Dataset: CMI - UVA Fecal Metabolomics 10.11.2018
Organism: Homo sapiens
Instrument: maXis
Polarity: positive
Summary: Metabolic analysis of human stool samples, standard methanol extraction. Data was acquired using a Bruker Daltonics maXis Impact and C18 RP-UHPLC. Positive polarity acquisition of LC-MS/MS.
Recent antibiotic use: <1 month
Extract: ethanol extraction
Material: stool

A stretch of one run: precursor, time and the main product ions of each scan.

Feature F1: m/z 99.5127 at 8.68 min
strong (>30%): 88.0048 97.0098
medium (5-30%): 78.9972 89.0021 89.9991 98.0059
weak (<5%): 79.9759 82.0668 86.9421 92.9443

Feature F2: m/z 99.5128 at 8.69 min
strong (>30%): 88.0042 97.0094
medium (5-30%): 78.9988 89.0018 93.0573 98.0064
weak (<5%): 75.9464 83.9470 84.0432

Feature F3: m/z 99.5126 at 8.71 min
strong (>30%): 88.0050 97.0100
medium (5-30%): 78.9984 89.0011 97.9299 98.0067
weak (<5%): 80.0024 83.9403 83.9974 84.9454 97.9810

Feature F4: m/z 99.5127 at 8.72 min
strong (>30%): 88.0042 97.0094
medium (5-30%): 79.9974 83.9997 89.0005 98.0081
weak (<5%): 78.1045

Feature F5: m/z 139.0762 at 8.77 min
strong (>30%): 139.0780
medium (5-30%): 85.0266 93.0671 97.0679 98.0944 110.0706 116.9704
weak (<5%): 98.9603 119.9573

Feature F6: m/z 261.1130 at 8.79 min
strong (>30%): 261.1120
medium (5-30%): 75.9384 109.1066 116.9698 128.8339 142.0816 147.1193 161.9717 166.9726 183.1398 190.1766 194.8688 196.0071 215.8944 219.1233 225.0440 230.7930 233.8992 234.8981 235.9108 236.8985 237.0071 238.8799 242.1795 251.9266 254.9243
weak (<5%): 250.8907 259.1478

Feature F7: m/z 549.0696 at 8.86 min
strong (>30%): 117.0907
medium (5-30%): 80.9470 83.0838 87.0426 97.0281 99.0817 101.0588 108.0868 115.0772 137.1099 140.1073 166.1291 175.1326 211.0968 215.1623 233.1781 267.1428 285.1258 287.9906 288.8027 291.2137 309.2365 368.2905 406.4409 412.7532 420.7864 535.9180 546.4276

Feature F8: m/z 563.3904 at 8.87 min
strong (>30%): 81.0324 118.0958 157.1054 186.1218 215.1467 245.2386 273.1888 282.2741 310.3091 313.1962 331.2052 332.2153 351.2216 389.2518 410.2581 447.2879 505.3370
medium (5-30%): 115.0781 135.1206 158.1236 161.0656 199.0432 327.3384 371.2460 400.2554 438.8123 560.3817 560.5255

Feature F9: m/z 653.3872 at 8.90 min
strong (>30%): 337.1064 653.3908
medium (5-30%): 87.0460 135.1058 284.3114 323.1840 338.1120 339.1140 411.3632 632.6335 635.5991 651.5399
weak (<5%): 111.0689 139.1124 147.1089 163.1150 178.9027 185.1153 191.0749 227.1439 233.1770 263.1665 340.1445 467.3029 484.6633 525.2162 556.0461 650.6523

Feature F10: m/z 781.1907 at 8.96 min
strong (>30%): 99.0799 117.0918 175.1339 225.0396 373.1079 693.9926 781.1916
medium (5-30%): 221.2268 224.0706 227.0434 243.9403 266.9994 275.1720 281.0573 283.0493 285.0310 287.0095 298.0616 299.0693 300.0516 355.0710 357.0556 366.1420 371.1010 430.0795 505.1097 582.8916 736.0330

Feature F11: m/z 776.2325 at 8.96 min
strong (>30%): 87.0447 175.1347 223.0655 225.0462 267.0017 281.0486 285.0117 297.0792 299.0605 300.0652 355.0670 371.1033 372.1157 373.1048 429.0944 445.1238 693.9893
medium (5-30%): 101.0633 161.8204 207.0340 208.0333 248.9896 295.9305 301.0720 359.0370 430.0879 504.1133 773.5804

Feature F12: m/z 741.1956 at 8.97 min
strong (>30%): 299.0640
medium (5-30%): 87.0431 99.0796 108.0866 117.0921 147.0669 149.0461 167.0569 175.1377 207.0323 221.0864 225.0464 239.0957 240.0939 281.0535 283.0320 300.0643 301.0601 344.9780 355.0666 359.0319 360.0286 361.0299 415.0407 429.0894 430.0880 503.1139 504.1108

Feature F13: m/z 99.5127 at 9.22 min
strong (>30%): 88.0067 97.0104
medium (5-30%): 88.9997 98.0042

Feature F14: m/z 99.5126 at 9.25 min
strong (>30%): 88.0038 97.0112 98.0088
medium (5-30%): 78.9998 79.9974
weak (<5%): 88.0672

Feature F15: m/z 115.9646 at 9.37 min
strong (>30%): 115.9669
medium (5-30%): 98.0739 102.9444

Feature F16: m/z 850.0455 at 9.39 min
strong (>30%): 808.0013
medium (5-30%): 81.0329 87.0457 212.9232 225.0442 228.9140 241.9998 245.9386 248.9173 285.0135 299.0588 299.9365 319.9323 356.0666 371.1083 431.9421 675.9887 676.9852 693.9937 809.0032 846.6609 850.0493
weak (<5%): 115.0751 117.0896 164.9543 243.9394 246.9160 847.6375

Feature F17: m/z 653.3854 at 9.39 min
strong (>30%): 337.1105 653.3891
medium (5-30%): 79.0545 85.0995 117.0916 264.2682 265.2723 337.1657 338.1056 631.6312
weak (<5%): 83.0683 95.0844 108.0840 126.0305 148.1202 183.0620 183.0955 205.0334 282.2751 283.2838 295.1489 309.2805 337.0734 370.3462 389.2606 468.3118 604.6161 650.4099

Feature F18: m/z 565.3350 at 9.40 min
strong (>30%): 565.3382
medium (5-30%): 264.2687 281.2966 282.2830 283.2828 309.3276 310.3133 544.5233
weak (<5%): 83.0842 87.0474 132.1007 141.0906 152.1479 164.1495 170.0601 177.0040 191.1077 209.0791 245.2232 279.2854 301.0631 308.2980 327.3330 338.0489 411.3711 477.3759 483.0154 518.1593

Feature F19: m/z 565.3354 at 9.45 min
strong (>30%): 565.3353
medium (5-30%): 81.0717 135.1152 139.0802 264.2698 280.2674 282.2813 282.2974 299.3100 333.1433 563.5190
weak (<5%): 95.0862 111.1174 155.0885 163.1108 163.1513 181.0467 181.2001 191.1790 214.0778 225.0427 261.1883 263.2669 281.0988 310.3157 393.3787 397.2032 440.9791

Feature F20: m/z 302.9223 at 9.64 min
strong (>30%): 89.0213
medium (5-30%): 91.0544 92.9011 95.0498 123.0855 145.0836 150.9662 160.9511 203.8788 218.9037 235.8925 243.8775 277.9080 278.8993 301.1520 301.2038

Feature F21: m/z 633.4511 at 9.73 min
strong (>30%): 81.0312 87.0428 99.0799 108.0851 115.0761 117.0913 137.1063 157.1173 175.1349
medium (5-30%): 81.0713 159.1412 166.1293 185.1143 186.1229 195.1498 215.1490 224.1668 233.1776 244.1642 264.2715 273.1866 302.2040 389.2548 390.2607 447.2939 505.3387 564.3817 621.4171

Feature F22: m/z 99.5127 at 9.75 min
strong (>30%): 78.9994 88.0033 97.0096
medium (5-30%): 76.9336 89.0015 98.0109

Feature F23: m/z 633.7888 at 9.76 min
strong (>30%): 87.0441 108.0867 115.0750 117.0915 137.1092 166.1273 175.1341
medium (5-30%): 79.0658 81.0304 99.0809 100.0836 101.0957 157.1232 186.1228 195.1522 233.1773 244.1670 264.2695 273.1950 291.2184 331.2101 371.2348 389.2502 447.2977 505.3293 563.3758 621.4183 622.4134

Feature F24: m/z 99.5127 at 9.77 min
strong (>30%): 88.0038 89.9994

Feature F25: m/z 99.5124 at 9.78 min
strong (>30%): 88.0037 89.0018 97.0089 98.0087
medium (5-30%): 89.1066

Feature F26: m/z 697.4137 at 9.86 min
strong (>30%): 697.4119
medium (5-30%): 95.0863 183.0586 693.5244
weak (<5%): 99.0465 107.0856 108.0557 109.0863 117.0921 121.0603 149.0427 167.1056 167.1865 181.0857 201.0337 227.0258 277.2098 279.0233 288.0694 316.1476 337.1122 357.2032 396.1704 399.2223 448.0198 652.3990 683.6296 695.4932

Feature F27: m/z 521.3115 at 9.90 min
strong (>30%): 521.3110
medium (5-30%): 149.0443 151.1145 190.9057 199.0622 207.0324 264.2704 273.2323 299.0578 344.9783 454.9590
weak (<5%): 101.0581 123.0794 147.0612 153.1176 201.1653 211.0901 223.0618 223.9625 251.1079 252.2588 301.1617 341.1654 363.9931 392.0899 409.1549 416.0298 417.0372

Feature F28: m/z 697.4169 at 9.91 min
strong (>30%): 697.4139
medium (5-30%): 91.0534 132.1029 175.1407 190.9083 214.0818 271.1225 287.1744 359.1728
weak (<5%): 121.0580 137.1303 184.9924 185.0758 190.8845 193.1267 209.9136 219.0952 227.1462 294.1607 326.8215 333.2117 338.0921 350.2176 354.2736 359.2024 363.1537 420.4224 438.3028

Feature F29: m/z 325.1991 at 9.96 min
strong (>30%): 217.8887 279.9030 325.1972
medium (5-30%): 81.0233 95.0437 115.0543 118.9724 132.9863 173.0154 174.8586 183.0641 189.1279 192.8791 198.0514 210.8842 220.8655 220.8871 226.9098 233.8994 234.8689 243.8875 244.8864 251.8615 259.9124 261.8958 267.1086 267.1641 269.1997
